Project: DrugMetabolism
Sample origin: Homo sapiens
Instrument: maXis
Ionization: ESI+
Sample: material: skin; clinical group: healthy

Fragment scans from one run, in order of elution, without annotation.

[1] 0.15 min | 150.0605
150.0583 [0.76], 126.0413 [0.38], 125.9615 [0.30], 114.9353 [0.29], 105.0268 [1.00], 90.8987 [0.29]

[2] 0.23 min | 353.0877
353.0868 [0.65], 305.0716 [0.17], 281.0674 [0.39], 273.0770 [0.44], 272.0652 [1.00], 264.0744 [0.64], 263.0618 [0.47], 245.0488 [0.50], 215.0337 [0.18], 203.0492 [0.43]
192.0590 [0.19], 183.0466 [0.23], 174.0416 [0.21], 173.0384 [0.24], 173.0273 [0.25], 145.0458 [0.21], 127.0341 [0.36], 85.0229 [0.60]

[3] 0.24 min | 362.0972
362.0974 [0.08], 281.0688 [0.17], 273.0811 [0.20], 272.0663 [0.11], 264.0763 [0.04], 263.0574 [0.09], 233.0489 [0.05], 209.0484 [0.06], 203.0506 [1.00], 200.0432 [0.12]
192.0541 [0.19], 191.0360 [0.08], 185.0403 [0.40], 183.0483 [0.05], 163.0578 [0.12], 145.0470 [0.18], 127.0359 [0.14], 85.0212 [0.06]

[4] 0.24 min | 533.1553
443.1238 [0.30], 441.0921 [0.06], 425.1125 [0.16], 365.0960 [0.10], 362.0972 [0.82], 355.1088 [0.31], 354.1093 [1.00], 353.0905 [0.18], 281.0694 [0.44], 274.0793 [0.12]
273.0807 [0.42], 272.0640 [0.27], 264.0732 [0.25], 263.0609 [0.16], 245.0528 [0.14], 200.0429 [0.08], 191.0383 [0.10], 145.0472 [0.16]

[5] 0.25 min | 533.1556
443.1206 [0.24], 425.1088 [0.06], 365.0935 [0.04], 363.1015 [0.08], 362.0974 [1.00], 355.1103 [0.17], 354.1078 [0.60], 353.0915 [0.19], 282.0717 [0.06], 281.0700 [0.39]
273.0817 [0.22], 272.0639 [0.19], 265.0735 [0.04], 264.0762 [0.14], 245.0465 [0.05], 192.0529 [0.05], 191.0345 [0.07], 145.0474 [0.08]

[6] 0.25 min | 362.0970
291.0390 [0.07], 281.0706 [0.25], 274.0817 [0.08], 273.0803 [0.39], 272.0643 [0.15], 203.0503 [1.00], 201.0596 [0.09], 200.0422 [0.18], 192.0522 [0.12], 191.0365 [0.21]
185.0408 [0.60], 165.0528 [0.10], 163.0567 [0.21], 146.0487 [0.08], 145.0471 [0.40], 127.0371 [0.27], 97.0258 [0.11], 85.0235 [0.15]

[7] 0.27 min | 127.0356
127.0352 [1.00], 109.0213 [0.35], 108.0332 [0.11], 99.0394 [0.24], 84.9500 [0.06], 81.0283 [0.14]

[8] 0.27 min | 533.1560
443.1246 [0.17], 363.1065 [0.08], 362.0980 [1.00], 355.1066 [0.09], 354.1070 [0.23], 353.0911 [0.12], 337.1082 [0.05], 281.0710 [0.49], 277.0023 [0.08], 274.0635 [0.05]
273.0803 [0.10], 272.0630 [0.25], 265.0858 [0.05], 264.0796 [0.07], 245.0545 [0.05], 200.0400 [0.09], 127.0379 [0.07], 85.0225 [0.06]

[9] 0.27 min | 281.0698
279.0362 [0.17], 236.0568 [0.09], 231.0157 [0.12], 219.0172 [0.39], 209.0493 [0.60], 208.0422 [0.10], 207.0070 [0.08], 200.0417 [1.00], 192.0538 [0.17], 191.0380 [0.43]
174.9633 [0.14], 171.0475 [0.08], 161.0276 [0.09], 158.9927 [0.19], 155.0294 [0.16], 146.0176 [0.15], 105.0319 [0.12], 85.0224 [0.20]

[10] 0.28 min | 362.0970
362.0987 [0.48], 309.0479 [0.20], 291.0423 [0.15], 282.0720 [0.12], 281.0674 [0.95], 279.0394 [0.38], 272.0646 [0.83], 209.0462 [0.11], 203.0515 [1.00], 200.0428 [0.38]
191.0364 [0.22], 185.0390 [0.45], 182.9944 [0.11], 163.0614 [0.50], 145.0479 [0.60], 127.0355 [0.59], 97.0259 [0.19], 85.0230 [0.27]

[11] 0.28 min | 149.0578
149.0568 [1.00], 130.9557 [0.02], 130.0908 [0.06], 130.0450 [0.18], 125.0096 [0.02], 122.0697 [0.02], 105.0275 [0.09], 102.0500 [0.12], 88.0733 [0.03], 87.0305 [0.02]
85.0407 [0.02], 85.0226 [0.04], 84.0785 [0.02], 84.0400 [0.12]

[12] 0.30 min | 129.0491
129.0480 [0.61], 112.0839 [1.00], 104.9993 [0.19], 104.0249 [0.18], 100.9845 [0.34], 100.0417 [0.15], 84.0763 [0.22], 84.0413 [0.20], 83.0074 [0.15]
